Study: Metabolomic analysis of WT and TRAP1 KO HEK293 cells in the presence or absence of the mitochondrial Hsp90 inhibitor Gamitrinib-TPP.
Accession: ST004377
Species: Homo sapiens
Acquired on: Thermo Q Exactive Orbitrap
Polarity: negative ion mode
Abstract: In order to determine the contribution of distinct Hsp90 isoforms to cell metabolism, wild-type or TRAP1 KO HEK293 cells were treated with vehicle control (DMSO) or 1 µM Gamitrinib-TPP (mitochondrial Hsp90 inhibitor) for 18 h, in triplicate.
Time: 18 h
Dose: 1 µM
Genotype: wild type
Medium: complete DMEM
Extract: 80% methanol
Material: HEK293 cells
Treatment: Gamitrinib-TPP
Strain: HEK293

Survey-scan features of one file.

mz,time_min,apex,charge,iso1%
151.026,15.41,2.4e4,-,-
220.887,15.43,3.0e4,-,-
78.959,15.45,2.4e5,-,-
358.055,15.45,9.0e4,-,-
380.935,15.45,5.0e4,-,-
152.047,15.45,2.9e4,-,-
124.007,15.48,4.4e4,-,-
200.955,15.48,3.9e4,-,-
263.476,15.48,3.4e4,-,-
342.895,15.48,2.4e4,-,-
175.025,15.50,7.5e4,-,-
155.009,15.50,3.3e4,-,-
294.881,15.52,7.6e4,-,-
221.060,15.52,2.9e4,-,-
391.869,15.52,2.7e4,-,-
260.964,15.52,2.5e4,-,-
139.999,15.52,2.4e4,-,-
179.976,15.54,2.7e4,-,-
118.030,15.54,2.6e4,-,-
141.011,15.56,3.8e4,-,-
102.031,15.56,2.7e4,-,-
369.000,15.59,5.3e4,-,-
276.950,15.59,3.7e4,-,-
202.943,15.59,2.9e4,-,-
260.976,15.61,2.6e5,-,-
402.056,15.61,6.5e4,-,-
334.928,15.61,3.5e4,-,-
336.964,15.61,3.5e4,-,-
402.917,15.61,2.7e4,-,-
286.068,15.63,1.3e5,-,-
320.914,15.63,4.7e4,-,-
307.080,15.63,3.8e4,-,-
78.959,15.65,2.2e5,-,-
282.958,15.65,1.7e5,-,-
154.062,15.65,3.9e4,-,-
265.148,15.65,3.2e4,-,-
164.957,15.65,2.9e4,-,-
428.887,15.65,2.4e4,-,-
154.966,15.67,1.6e5,-,-
216.981,15.67,6.3e4,-,-
154.975,15.67,6.3e4,-,-
132.954,15.67,3.3e4,-,-
205.072,15.67,2.8e4,-,-
311.902,15.67,2.8e4,-,-
410.879,15.67,2.4e4,-,-
332.899,15.70,6.7e4,-,-
230.530,15.72,6.6e4,-,-
386.034,15.72,6.4e4,-,-
274.907,15.72,4.0e4,-,-
159.041,15.72,2.6e4,-,-
331.902,15.74,1.1e5,-,-
390.869,15.74,1.1e5,-,-
314.889,15.74,6.1e4,-,-
162.956,15.74,4.3e4,-,-
141.023,15.74,3.4e4,-,-
409.879,15.74,3.1e4,-,-
117.056,15.76,2.2e5,-,-
254.921,15.76,1.4e5,-,-
426.890,15.76,1.2e5,-,-
360.935,15.76,4.4e4,-,-
414.876,15.76,3.3e4,-,-
186.934,15.76,3.2e4,-,-
350.909,15.76,3.2e4,-,-
194.989,15.76,3.0e4,-,-
229.954,15.76,2.7e4,-,-
356.910,15.76,2.5e4,-,-
486.856,15.78,3.6e4,-,-
150.056,15.78,2.7e4,-,-
302.482,15.81,4.8e4,-,-
340.923,15.81,2.3e4,-,-
603.977,15.83,1.0e5,-,-
272.472,15.83,5.8e4,-,-
254.929,15.83,4.8e4,-,-
162.031,15.83,2.5e4,-,-
164.957,15.83,2.5e4,-,-
305.045,15.85,2.1e5,1,16
442.018,15.85,1.4e5,-,-
270.935,15.85,1.3e5,-,-
236.911,15.85,7.1e4,-,-
427.889,15.85,3.5e4,-,-
504.867,15.85,2.9e4,-,-
78.959,15.87,2.6e5,-,-
543.967,15.87,8.4e4,-,-
320.461,15.89,4.9e4,-,-
565.952,15.89,4.5e4,-,-
339.200,15.89,3.4e4,-,-
625.962,15.89,3.3e4,-,-
139.938,15.89,3.0e4,-,-
522.988,15.92,5.8e4,-,-
414.888,15.92,3.7e4,-,-
604.979,15.92,3.2e4,-,-
446.964,15.92,2.7e4,-,-
211.931,15.92,2.3e4,-,-
404.131,15.94,2.6e4,-,-
140.010,15.94,2.5e4,-,-
241.018,15.96,6.6e4,-,-
162.894,15.96,4.1e4,-,-
186.519,15.96,3.2e4,-,-
270.499,15.98,7.5e4,-,-
280.006,15.98,5.0e4,-,-
155.009,15.98,3.7e4,-,-
191.029,15.98,3.6e4,-,-
144.981,15.98,2.5e4,-,-
318.493,16.00,1.4e5,2,34
482.040,16.00,6.1e4,-,-
256.950,16.00,6.1e4,-,-
396.865,16.00,3.0e4,-,-
151.026,16.00,2.7e4,-,-
208.535,16.03,8.7e4,-,-
352.850,16.03,2.8e4,-,-
279.505,16.05,2.2e5,-,-
274.873,16.05,1.2e5,-,-
234.872,16.05,5.3e4,-,-
160.893,16.05,3.2e4,-,-
159.894,16.05,2.6e4,-,-
240.871,16.07,9.9e4,-,-
239.872,16.07,4.5e4,-,-
372.883,16.07,2.3e4,-,-
238.870,16.09,6.6e4,-,-
184.938,16.09,6.2e4,-,-
390.116,16.09,5.4e4,-,-
408.891,16.09,4.8e4,-,-
197.895,16.09,2.6e4,-,-
237.871,16.11,6.4e4,-,-
236.871,16.11,3.8e4,-,-
342.979,16.11,3.1e4,-,-
161.036,16.11,2.8e4,-,-
118.030,16.11,2.8e4,-,-
164.957,16.11,2.7e4,-,-
480.829,16.11,2.4e4,-,-
196.895,16.14,2.0e5,-,-
114.936,16.14,3.2e4,-,-
89.027,16.14,2.5e4,-,-
191.029,16.16,3.1e4,-,-
622.996,16.16,2.4e4,-,-
579.030,16.18,1.8e5,1,17
376.100,16.18,5.1e4,-,-
190.015,16.18,4.3e4,-,-
402.995,16.18,3.6e4,-,-
300.001,16.18,3.5e4,-,-
328.985,16.18,3.2e4,-,-
141.013,16.18,3.1e4,-,-
345.016,16.18,2.5e4,-,-
175.025,16.18,2.3e4,-,-
289.010,16.20,7.9e4,-,-
601.012,16.20,4.1e4,-,-
155.021,16.20,2.9e4,-,-
140.010,16.20,2.9e4,-,-
160.044,16.22,9.2e4,-,-
242.873,16.22,3.8e4,-,-
352.008,16.22,2.8e4,-,-
183.103,16.25,2.5e4,-,-
153.056,16.27,2.4e4,-,-
230.013,16.29,1.4e5,-,-
82.066,16.29,7.0e4,-,-
100.041,16.29,5.0e4,-,-
91.030,16.29,3.5e4,-,-
111.031,16.29,2.9e4,-,-
312.823,16.29,2.8e4,-,-
139.999,16.29,2.4e4,-,-
170.046,16.31,1.6e5,-,-
270.006,16.31,8.7e4,-,-
71.014,16.31,3.0e4,-,-
127.060,16.31,2.9e4,-,-
389.964,16.31,2.7e4,-,-
269.993,16.33,3.1e4,-,-
248.034,16.33,3.0e4,-,-
154.948,16.36,3.0e5,-,-
367.982,16.36,3.6e4,-,-
118.041,16.36,3.2e4,-,-
248.974,16.36,2.5e4,-,-
169.051,16.36,2.4e4,-,-
241.086,16.38,1.8e5,-,-
320.063,16.38,7.8e4,-,-
385.017,16.38,4.8e4,-,-
141.023,16.38,3.7e4,-,-
172.966,16.38,3.1e4,-,-
145.104,16.38,2.9e4,-,-
156.042,16.38,2.6e4,-,-
369.042,16.38,2.4e4,-,-
347.060,16.42,8.0e4,-,-
321.060,16.42,6.3e4,-,-
146.096,16.42,3.6e4,-,-
104.035,16.42,3.4e4,-,-
158.989,16.44,3.2e4,-,-
265.057,16.49,1.6e5,-,-
313.186,16.49,9.9e4,-,-
309.105,16.49,6.8e4,-,-
243.075,16.49,6.0e4,-,-
203.057,16.49,5.8e4,-,-
82.030,16.49,2.8e4,-,-
397.041,16.51,6.9e4,-,-
135.031,16.51,5.7e4,-,-
211.931,16.51,4.6e4,-,-
136.015,16.51,3.5e4,-,-
185.091,16.51,2.9e4,-,-
172.965,16.51,2.6e4,-,-
451.045,16.51,2.5e4,-,-
287.912,16.53,3.3e4,-,-
429.063,16.53,3.1e4,-,-
161.036,16.53,2.4e4,-,-
339.200,16.53,2.3e4,-,-
240.019,16.55,2.4e4,-,-
155.009,16.58,3.6e4,-,-
141.023,16.58,3.6e4,-,-
155.947,16.58,3.5e4,-,-
165.041,16.58,2.8e4,-,-
151.026,16.58,2.6e4,-,-
150.056,16.62,2.5e4,-,-
260.910,16.64,2.6e4,-,-
159.030,16.66,2.9e4,-,-
172.970,16.69,2.3e4,-,-
302.001,16.71,2.9e4,-,-
342.979,16.71,2.3e4,-,-
212.929,16.75,3.1e4,-,-
294.880,16.75,2.7e4,-,-
162.956,16.75,2.4e4,-,-
154.997,16.79,3.1e4,-,-
172.965,16.79,3.0e4,-,-
119.039,16.79,2.6e4,-,-
314.888,16.79,2.5e4,-,-
202.943,16.79,2.4e4,-,-
209.934,16.82,1.2e5,-,-
364.889,16.82,3.2e4,-,-
165.041,16.82,2.6e4,-,-
310.957,16.82,2.4e4,-,-
220.887,16.84,3.1e4,-,-
131.986,16.84,3.0e4,-,-
236.911,16.84,2.8e4,-,-
175.954,16.84,2.3e4,-,-
332.899,16.86,2.7e4,-,-
100.986,16.88,3.9e4,-,-
156.013,16.88,2.5e4,-,-
162.031,16.88,2.3e4,-,-
236.518,16.90,1.1e5,-,-
391.041,16.90,4.2e4,-,-
419.114,16.90,3.6e4,-,-
140.047,16.90,2.7e4,-,-
140.977,16.92,2.4e4,-,-
90.011,16.92,2.4e4,-,-
313.993,16.95,2.2e5,2,24
275.005,16.95,1.9e5,2,17
235.954,16.95,1.1e5,-,-
288.909,16.95,8.9e4,-,-
370.869,16.95,8.5e4,1,26
352.982,16.95,5.0e4,-,-
214.969,16.95,4.0e4,-,-
172.950,16.95,3.7e4,-,-
361.987,16.95,3.6e4,-,-
347.919,16.95,3.5e4,-,-
495.022,16.95,3.4e4,-,-
204.537,16.95,3.2e4,-,-
369.198,16.95,2.7e4,-,-
312.900,16.95,2.6e4,-,-
95.980,16.95,2.4e4,-,-
76.970,16.95,2.3e4,-,-
286.912,16.97,2.1e5,-,-
473.039,16.97,1.4e5,-,-
265.999,16.97,8.5e4,-,-
322.998,16.97,4.7e4,-,-
347.070,16.97,4.5e4,-,-
313.931,16.97,3.6e4,-,-
294.881,16.97,2.5e4,-,-
277.090,16.99,3.1e4,-,-
195.087,16.99,2.7e4,-,-
260.910,16.99,2.6e4,-,-
413.022,16.99,2.5e4,-,-
131.083,17.01,2.0e5,-,-
271.082,17.01,1.3e5,-,-
375.067,17.01,6.8e4,-,-
237.013,17.01,3.3e4,-,-
156.944,17.01,2.8e4,-,-
293.064,17.03,1.3e5,-,-
337.111,17.03,8.6e4,-,-
174.102,17.03,4.6e4,-,-
231.063,17.03,3.2e4,-,-
156.078,17.03,2.7e4,-,-
292.017,17.03,2.6e4,-,-
118.041,17.03,2.3e4,-,-
84.009,17.05,2.4e4,-,-
172.966,17.10,3.3e4,-,-
119.039,17.10,2.7e4,-,-
209.009,17.10,2.6e4,-,-
256.111,17.12,3.2e4,-,-
151.026,17.14,2.3e4,-,-
155.947,17.16,4.5e4,-,-
396.865,17.16,2.9e4,-,-
474.843,17.18,3.7e4,-,-
76.970,17.18,3.2e4,-,-
158.127,17.18,2.3e4,-,-
173.046,17.20,3.1e4,-,-
252.884,17.20,2.4e4,-,-
562.860,17.20,2.3e4,-,-
135.032,17.23,5.1e4,-,-
141.023,17.23,3.8e4,-,-
117.929,17.25,1.4e5,-,-
291.028,17.25,5.7e4,-,-
194.915,17.25,3.1e4,-,-
172.966,17.25,3.0e4,-,-
134.895,17.25,2.7e4,-,-
234.983,17.25,2.3e4,-,-
274.873,17.27,7.1e4,-,-
118.927,17.27,3.8e4,-,-
220.945,17.27,2.8e4,-,-
119.039,17.27,2.6e4,-,-
286.974,17.27,2.3e4,-,-
273.883,17.29,2.5e5,-,-
274.881,17.29,1.1e5,-,-
270.889,17.29,5.7e4,-,-
351.861,17.29,5.3e4,-,-
141.023,17.29,3.9e4,-,-
192.912,17.31,2.7e5,-,-
196.904,17.31,2.1e5,-,-
352.859,17.31,3.1e4,-,-
294.994,17.31,2.8e4,-,-
166.051,17.31,2.3e4,-,-
350.861,17.36,2.0e5,-,-
114.934,17.36,6.6e4,-,-
140.995,17.36,3.3e4,-,-
144.981,17.36,2.7e4,-,-
228.019,17.36,2.6e4,-,-
197.895,17.36,2.3e4,-,-
173.009,17.38,2.6e4,-,-
151.061,17.40,5.9e4,-,-
320.047,17.42,8.8e4,-,-
258.921,17.42,5.5e4,-,-
170.082,17.42,2.7e4,-,-
320.043,17.45,9.7e4,-,-
216.052,17.45,5.1e4,-,-
284.041,17.45,4.3e4,-,-
380.030,17.45,3.8e4,-,-
505.967,17.45,3.4e4,-,-
194.897,17.45,3.0e4,-,-
468.012,17.45,2.9e4,-,-
477.977,17.45,2.6e4,-,-
150.056,17.45,2.6e4,-,-
364.027,17.47,1.6e5,-,-
358.019,17.47,8.4e4,-,-
424.049,17.47,5.7e4,-,-
641.138,17.47,5.0e4,-,-
338.897,17.47,4.6e4,-,-
446.030,17.47,4.5e4,-,-
447.034,17.47,2.7e4,-,-
110.025,17.49,1.6e5,-,-
502.014,17.49,1.5e5,1,19
424.036,17.49,1.5e5,1,18
419.988,17.49,1.4e5,1,16
440.022,17.49,1.1e5,-,-
483.986,17.49,8.8e4,-,-
80.018,17.49,6.0e4,-,-
418.040,17.49,5.5e4,-,-
172.062,17.49,4.8e4,-,-
423.040,17.49,4.5e4,-,-
165.031,17.49,3.8e4,-,-
501.018,17.49,3.4e4,-,-
194.915,17.49,2.7e4,-,-
185.119,17.49,2.4e4,-,-
462.004,17.51,1.2e5,1,17
386.009,17.51,5.1e4,-,-
236.993,17.51,4.7e4,-,-
141.011,17.51,4.3e4,-,-
196.062,17.51,3.6e4,-,-
380.001,17.51,3.2e4,-,-
155.035,17.51,3.0e4,-,-
172.098,17.51,2.4e4,-,-
113.989,17.51,2.3e4,-,-
139.999,17.53,2.9e4,-,-
663.121,17.53,2.7e4,-,-
260.910,17.53,2.7e4,-,-
320.078,17.55,7.3e4,-,-
579.994,17.55,2.5e4,-,-
169.051,17.55,2.4e4,-,-
171.041,17.58,3.7e4,-,-
172.965,17.58,2.4e4,-,-
185.082,17.60,4.2e4,-,-
182.046,17.60,2.9e4,-,-
159.103,17.62,3.0e4,-,-
339.200,17.62,2.3e4,-,-
365.032,17.64,3.7e4,-,-
119.039,17.64,2.6e4,-,-
118.030,17.64,2.4e4,-,-
140.977,17.66,2.9e4,-,-
430.874,17.69,4.7e4,-,-
160.062,17.69,2.6e4,-,-
278.932,17.71,4.6e4,-,-
134.025,17.71,3.3e4,-,-
172.965,17.71,2.8e4,-,-
159.041,17.71,2.6e4,-,-
428.838,17.77,4.0e4,-,-
430.836,17.77,2.6e4,-,-
313.931,17.77,2.6e4,-,-
310.957,17.77,2.4e4,-,-
237.125,17.80,8.0e4,-,-
342.979,17.80,3.3e4,-,-
332.899,17.80,3.0e4,-,-
194.989,17.82,3.1e4,-,-
475.842,17.84,2.3e4,-,-
492.653,17.88,3.4e4,-,-
90.011,17.88,2.5e4,-,-
198.955,17.91,3.6e4,-,-
